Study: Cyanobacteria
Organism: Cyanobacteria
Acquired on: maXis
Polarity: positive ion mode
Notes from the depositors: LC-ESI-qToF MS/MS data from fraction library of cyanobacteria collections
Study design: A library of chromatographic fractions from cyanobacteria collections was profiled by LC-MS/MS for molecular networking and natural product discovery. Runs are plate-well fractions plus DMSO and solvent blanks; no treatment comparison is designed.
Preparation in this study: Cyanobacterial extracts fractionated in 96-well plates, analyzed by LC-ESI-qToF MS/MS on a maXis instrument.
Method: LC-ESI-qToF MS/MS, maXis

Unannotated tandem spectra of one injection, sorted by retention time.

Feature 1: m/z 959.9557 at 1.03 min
strong (>30%): 959.965
medium (5-30%): 915.840 885.895 879.745 870.695 845.232 838.631 829.113 822.582 807.722 803.068 800.245 757.096 376.347 173.075
weak (<5%): 957.980 796.709

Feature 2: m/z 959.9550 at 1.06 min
strong (>30%): 959.968
medium (5-30%): 947.135 912.826 875.177 857.363 844.816 832.705 826.800 803.802 764.227 755.679 740.107 709.307 446.368 425.115 325.202 307.222

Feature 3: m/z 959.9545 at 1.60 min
strong (>30%): 959.966
medium (5-30%): 957.987 947.012 940.659 894.699 893.815 863.264 862.621 862.171 854.789 813.781 802.730 742.887 709.205 523.807 288.916 174.030 101.004

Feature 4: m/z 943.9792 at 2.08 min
strong (>30%): 943.991
medium (5-30%): 942.020 881.505 864.487 844.994 843.358 818.130 792.780 775.115 768.828 768.767 750.392 720.780 680.997 511.913 402.150 399.146 132.984

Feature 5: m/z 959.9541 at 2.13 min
strong (>30%): 959.963
medium (5-30%): 854.777 849.009 846.650 818.790 738.575 716.853 308.898 277.870 133.982 74.069
weak (<5%): 907.799 894.994 864.259 156.041

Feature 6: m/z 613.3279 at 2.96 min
strong (>30%): 613.336 410.246
medium (5-30%): 544.724 530.267 486.129 387.178 382.944 379.179 357.132 351.210 347.090 340.249 330.094 326.181 293.160 291.119 258.084 253.054 252.070 241.085 226.079 222.161 219.139 211.176 200.103 168.121 167.113 144.078

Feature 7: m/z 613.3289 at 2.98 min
strong (>30%): 613.335
medium (5-30%): 594.987 575.402 573.146 556.227 485.848 470.200 459.887 411.244 387.177 382.237 364.238 356.128 303.175 303.122 296.160 295.102 293.119 267.114 252.057 249.157 243.191 241.104 177.100 172.077 157.083 142.086 100.114

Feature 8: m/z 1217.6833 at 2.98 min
strong (>30%): 628.353 627.350 614.341 613.336
medium (5-30%): 1217.700 630.356 629.358 615.341 424.254 296.156
weak (<5%): 1195.800 1057.758 870.748 848.638 840.124 790.876 790.512 786.405 645.339 629.314 628.068 627.006 618.325 616.329 538.632 470.235 411.269 373.138

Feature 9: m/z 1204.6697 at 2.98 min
strong (>30%): 614.336 613.334
medium (5-30%): 629.352 628.353 627.353 616.349 615.338 600.311 599.317
weak (<5%): 1144.618 788.633 781.194 700.023 618.771 616.305 615.397 612.080 603.274 601.351 468.932 460.237 444.709 416.224 411.241 410.240 356.057 354.204 293.791

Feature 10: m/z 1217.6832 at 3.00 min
strong (>30%): 628.352 627.352 613.334
medium (5-30%): 629.352 615.333 614.336
weak (<5%): 1217.690 1167.843 1007.543 966.192 836.131 766.181 630.362 630.294 629.445 626.035 619.335 616.364 598.419 591.356 585.303 562.348 510.284 448.954 410.249 354.174 297.161 181.127

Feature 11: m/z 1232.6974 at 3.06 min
strong (>30%): 628.351 627.350
medium (5-30%): 643.329 630.360 629.349 613.334
weak (<5%): 1229.003 1166.939 1138.766 1096.979 937.249 908.349 905.485 702.437 655.327 654.451 644.341 641.249 628.447 627.225 611.401 519.125 515.888 514.149 354.219 314.192 268.016 251.060

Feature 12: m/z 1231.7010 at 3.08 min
strong (>30%): 628.354 627.350
medium (5-30%): 824.867 643.327 629.346 321.277
weak (<5%): 1168.721 830.277 666.892 663.012 646.325 644.331 641.401 629.940 627.250 627.111 625.522 619.335 613.331 541.597 490.500 419.149 353.156 311.295 307.270 288.926 264.920 255.135

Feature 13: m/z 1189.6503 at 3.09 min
strong (>30%): 614.338 613.336 600.319 599.321
medium (5-30%): 1189.654 615.351 601.328 585.332
weak (<5%): 1180.152 1170.872 1081.981 940.799 898.474 627.348 616.352 615.303 613.186 605.372 602.334 599.126 593.052 466.230 411.257 368.791 261.111 241.199 226.082 167.987

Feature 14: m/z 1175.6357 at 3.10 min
strong (>30%): 600.324 599.318
medium (5-30%): 1175.644 601.327 591.350 396.220 142.084 114.088
weak (<5%): 994.979 837.807 667.308 603.973 603.361 599.880 598.356 585.290 583.167 525.115 437.244 388.259 349.196 344.772 297.089 228.177 227.174 181.124 176.026 100.114

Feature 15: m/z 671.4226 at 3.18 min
strong (>30%): 453.345 340.260
medium (5-30%): 642.222 634.260 590.292 584.802 576.949 556.994 555.299 511.206 505.078 502.777 459.268 455.342 454.334 429.125 341.303 341.263 332.171 311.127 307.204 271.136 250.180 186.176 185.165 136.126 100.112 75.945

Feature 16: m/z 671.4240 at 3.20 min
strong (>30%): 453.341 340.259
medium (5-30%): 614.357 610.972 607.141 587.119 575.845 461.274 455.346 454.344 431.123 383.804 341.318 341.260 332.176 331.966 279.238 272.876 241.202 213.160 211.154 210.150 199.180 186.165 185.165 183.138 128.109 100.115

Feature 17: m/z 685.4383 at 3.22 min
strong (>30%): 467.361 355.279 354.276
medium (5-30%): 685.448 642.984 642.712 641.310 614.303 520.927 492.773 469.365 468.355 400.190 359.218 299.853 285.028 246.036 228.184 227.173 210.146 199.183 168.175 156.099 115.094 100.111
weak (<5%): 627.365 604.012 158.964

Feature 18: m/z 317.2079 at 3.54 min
strong (>30%): 317.211 315.226
medium (5-30%): 315.138 315.104 312.846 302.128 301.178 300.867 283.193 270.930 261.104 258.276 243.030 239.161 233.113 223.156 221.122 208.931 197.085 188.060 172.125 164.157 159.084 155.069 149.058 137.063 109.099 105.073

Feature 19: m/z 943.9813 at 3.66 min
strong (>30%): 943.988
medium (5-30%): 935.897 917.407 900.008 871.435 865.230 864.288 860.874 859.701 823.632 816.531 799.823 799.738 797.303 761.319 713.197 684.377 684.299 628.292 625.362 602.804 517.494 461.194 451.039 349.281 251.132 242.924 131.985

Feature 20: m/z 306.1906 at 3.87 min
strong (>30%): 269.215 251.201 245.955 233.190 223.203 215.177 141.091
medium (5-30%): 304.190 297.174 286.185 270.217 267.150 267.042 251.167 251.097 250.190 237.078 227.082 218.977 216.180 206.115 189.011 181.121 155.108 153.127 141.062 135.078 117.118

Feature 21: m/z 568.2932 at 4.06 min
strong (>30%): 568.296
medium (5-30%): 548.497 547.029 545.491 529.644 509.143 502.777 487.832 480.257 470.882 387.158 359.883 314.152 313.149 283.100 226.960 207.080 175.082
weak (<5%): 520.891 506.120 501.782 499.120 470.248 390.312 362.932 319.129 222.095 133.984

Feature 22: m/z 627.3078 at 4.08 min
strong (>30%): 627.314
medium (5-30%): 424.220
weak (<5%): 615.763 580.205 569.316 567.556 502.933 500.252 428.276 384.199 380.178 379.166 371.176 366.173 340.161 339.247 281.097 280.164 267.172 266.111 251.113 244.132 241.154 226.085 183.096 181.095 168.059 149.019

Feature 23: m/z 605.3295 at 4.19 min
strong (>30%): 365.186 241.154
medium (5-30%): 366.188 279.192 242.162 242.072 213.158 204.103 134.096 100.114
weak (<5%): 403.245 402.246 363.145 336.150 335.145 288.896 268.127 255.163 243.160 239.971 205.100 187.035 142.096 135.097 135.006 113.053 100.078 86.095

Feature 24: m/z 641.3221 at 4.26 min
strong (>30%): 641.327
medium (5-30%): 438.232 379.160 200.069 195.109 156.076
weak (<5%): 638.374 612.311 599.754 562.980 561.503 545.238 441.328 397.156 369.154 366.211 361.864 354.182 301.171 296.115 278.145 267.111 250.124 226.963 196.122 182.060 169.095 134.099

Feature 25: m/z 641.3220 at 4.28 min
strong (>30%): 641.330
medium (5-30%): 639.426 639.391 609.807 597.650 594.768 578.433 577.083 560.117 549.709 481.903 478.815 457.223 438.238 410.257 408.207 399.385 394.804 382.885 379.163 368.886 255.170 252.063 211.148 205.100 195.131 183.163 156.080

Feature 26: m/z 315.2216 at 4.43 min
strong (>30%): 315.223
medium (5-30%): 313.210 313.172 297.167 296.938 296.197 294.125 285.133 283.267 279.226 257.981 256.169 243.067 239.238 235.139 230.886 192.947 179.134 163.936 151.038 149.058 147.955 140.142 101.058

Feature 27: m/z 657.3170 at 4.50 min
strong (>30%): 657.323 628.319 627.314
medium (5-30%): 629.310 424.223 181.093 156.076
weak (<5%): 654.202 627.475 617.914 617.336 597.758 594.977 579.501 555.333 506.748 425.226 396.231 356.125 355.941 346.348 342.028 296.142 295.164 250.934 226.948 202.080 174.130

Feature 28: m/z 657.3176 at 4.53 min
strong (>30%): 628.319 627.317
medium (5-30%): 629.324 500.249 424.222 409.193 396.225 244.134 226.952
weak (<5%): 655.429 639.588 630.312 625.154 601.354 599.301 597.203 594.322 501.279 500.784 451.255 397.244 388.796 340.168 263.128 226.082 182.100 181.100 156.079

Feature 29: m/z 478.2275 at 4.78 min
strong (>30%): 478.233
weak (<5%): 475.763 475.263 472.285 450.245 443.258 440.142 438.790 437.357 412.186 389.032 380.199 373.211 364.386 362.167 349.984 345.238 337.224 311.338 291.201 289.153 283.177 280.194 275.163 254.157 177.070 143.095 138.018

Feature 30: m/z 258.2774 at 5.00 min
strong (>30%): 258.279
medium (5-30%): 256.304 256.264 242.100 240.273 239.198 237.999 219.104 218.912 216.932 211.210 211.095 195.081 191.162 189.164 189.082 187.059 186.942 179.969 178.913 152.118 151.119 149.131 147.121 133.117 131.108 111.077 87.896

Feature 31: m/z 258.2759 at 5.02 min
strong (>30%): 256.263 242.162 239.176 224.191 217.070 216.941 211.074 207.173 204.143 201.041 190.167 188.125 137.095 134.847 134.090 133.098 127.072 125.107 124.974 123.116 121.097 119.084 115.077 112.048 109.095 101.951 99.867 95.085

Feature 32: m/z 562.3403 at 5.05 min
strong (>30%): 546.323 545.321 432.238 164.108
medium (5-30%): 547.331 504.309 501.083 480.968 445.158 433.245 406.239 404.240 400.750 370.199 292.152 283.049 275.144 274.142 259.117 258.890 248.137 228.949 165.112 150.090 140.076 133.092 121.071 117.056

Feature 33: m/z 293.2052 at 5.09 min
strong (>30%): 293.209
medium (5-30%): 291.189 273.213 160.131
weak (<5%): 291.115 277.220 273.146 266.123 258.074 253.212 242.183 227.947 218.030 212.154 203.073 197.029 176.972 170.997 161.132 159.059 158.119 147.063 142.121 140.104 109.104 102.087

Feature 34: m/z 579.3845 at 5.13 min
strong (>30%): 579.391 545.319 433.242 432.234 419.252 344.192 291.165 164.107 153.022
medium (5-30%): 514.280 484.274 448.251 367.664 363.205 327.175 313.163 309.174 292.145 274.144 236.142 223.132 213.150 213.121 199.113 165.109 132.086 129.056 100.968

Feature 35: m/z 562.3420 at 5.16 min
strong (>30%): 545.321 432.236 293.209 274.141 164.108
medium (5-30%): 560.391 546.318 545.248 545.141 477.096 433.242 404.239 326.165 298.170 295.208 294.214 293.153 275.141 220.878 202.124 196.134 177.131 169.147 165.110 153.018 135.046 133.089 121.066

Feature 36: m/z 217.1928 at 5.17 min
strong (>30%): 217.195
medium (5-30%): 207.066 199.120 199.029 197.049 195.070 179.094 173.099 172.071 166.959 166.032 165.017 164.093 161.133 156.056 155.091 153.092 147.117 138.093 133.103 124.090 119.087 117.047 107.084 107.057 105.073 99.030 95.081

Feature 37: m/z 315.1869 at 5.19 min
strong (>30%): 315.191
medium (5-30%): 159.042
weak (<5%): 313.207 313.167 313.089 312.310 310.172 301.198 299.143 297.304 297.184 268.117 257.116 247.111 237.069 225.221 207.034 205.157 197.163 178.876 172.095 166.163 150.891 147.142

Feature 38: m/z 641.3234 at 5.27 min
strong (>30%): 641.327
medium (5-30%): 438.234 379.167 369.127 267.122 267.081 255.165 244.129 195.109 177.101
weak (<5%): 555.248 510.824 439.262 411.237 392.234 371.162 365.184 328.346 268.087 249.102 226.079 213.095 196.114 182.054 169.082 162.918 142.085 132.079

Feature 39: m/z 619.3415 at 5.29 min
strong (>30%): 255.172
medium (5-30%): 512.859 426.158 365.188 257.177 256.171 253.155 204.103 197.122 144.092 142.109 142.085 134.097 114.092
weak (<5%): 617.355 583.075 486.097 479.790 463.783 417.256 399.194 366.200 329.147 298.975 273.126 219.136 132.986 132.058

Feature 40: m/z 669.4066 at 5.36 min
strong (>30%): 669.415
medium (5-30%): 665.496 655.235 639.744 623.150 619.399 599.398 590.113 581.068 567.272 565.117 556.868 531.900 511.386 509.255 466.806 447.816 441.922 393.101 390.950 390.147 381.356 365.180 287.936 286.940 284.884 270.973 267.091

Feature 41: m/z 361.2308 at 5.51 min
strong (>30%): 361.233
medium (5-30%): 330.163 329.146
weak (<5%): 359.210 359.171 359.094 329.652 321.334 302.897 301.216 286.182 284.881 284.145 282.905 260.079 258.900 249.114 242.106 240.211 239.004 230.889 226.947 225.012 220.930 158.961 153.092 115.096

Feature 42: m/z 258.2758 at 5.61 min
strong (>30%): 258.279
medium (5-30%): 256.260 232.978 232.920 229.148 219.098 217.959 216.088 211.960 208.176 195.974 190.162 180.068 173.013 165.171 161.901 160.988 151.109 147.138 147.116 129.983 95.089
weak (<5%): 240.233 189.161 122.109

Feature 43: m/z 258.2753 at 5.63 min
strong (>30%): 256.296 224.200 215.189 214.935 207.181 201.906 199.968 197.104 192.941 190.988 189.165 181.089 179.963 163.147 151.126 144.956 139.112 138.100 137.096 134.939 131.081 125.094 119.084 103.075
medium (5-30%): 256.265

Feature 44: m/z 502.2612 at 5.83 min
strong (>30%): 502.268 500.254
medium (5-30%): 466.302
weak (<5%): 487.279 480.140 474.882 472.084 467.302 466.255 464.163 456.092 447.087 436.240 435.249 434.315 411.431 397.014 382.714 377.329 375.113 373.161 371.203 304.875 250.732 247.124 243.937 220.935 177.086

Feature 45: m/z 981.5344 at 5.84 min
strong (>30%): 504.267 502.267
medium (5-30%): 907.895 900.504 897.586 891.698 870.002 858.946 759.694 673.859 638.843 506.291 505.267 503.263 500.247 449.890 427.305 401.727 373.965 365.877 301.175 288.926 227.962
weak (<5%): 501.255

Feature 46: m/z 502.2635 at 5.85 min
strong (>30%): 502.270
medium (5-30%): 500.255
weak (<5%): 499.787 486.186 481.746 466.298 456.024 440.150 437.452 424.172 415.851 406.885 398.228 381.224 344.178 329.169 325.155 291.143 286.317 276.928 227.959 226.948 220.937 218.939 210.150 158.960 147.116 133.085

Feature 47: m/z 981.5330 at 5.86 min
strong (>30%): 504.266 503.271 502.267
medium (5-30%): 964.956 937.438 935.745 903.983 903.098 891.698 876.654 872.733 804.146 769.087 505.270 504.340 501.261 500.247 468.967 365.907 313.755 260.921 205.879
weak (<5%): 981.518 943.999 506.259 504.436

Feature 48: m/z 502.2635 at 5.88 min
strong (>30%): 502.270
weak (<5%): 500.419 500.270 500.243 499.405 498.486 491.823 483.381 482.869 479.673 468.782 466.288 465.186 441.976 434.241 433.233 424.196 420.858 409.834 371.157 336.252 274.862 244.132 226.945 211.147 191.090 184.885 154.089

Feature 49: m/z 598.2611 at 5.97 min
strong (>30%): 598.268
medium (5-30%): 595.843 595.362 573.336 569.326 370.141 305.173 301.171 288.882 268.952 226.956 177.105 175.029 169.054 158.049
weak (<5%): 596.358 595.253 594.510 557.032 522.950 483.832 346.963 332.906 320.874 223.179

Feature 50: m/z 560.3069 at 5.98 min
strong (>30%): 196.134
medium (5-30%): 198.138 197.138 169.143 168.139
weak (<5%): 536.482 527.804 521.545 517.992 516.177 504.599 499.791 482.891 457.785 444.822 431.065 365.184 357.231 331.122 311.155 288.923 271.081 204.097 199.148 168.061 134.097 117.966 93.093

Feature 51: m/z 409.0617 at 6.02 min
strong (>30%): 409.067 254.992 252.995
medium (5-30%): 407.231 407.189 406.223 265.033 255.998 253.999 228.031 217.032 191.019 189.021 181.042 155.046 153.045 146.974 146.072 141.053 140.053 134.076 125.016 117.071 108.058 62.015
weak (<5%): 253.941 145.066 105.032
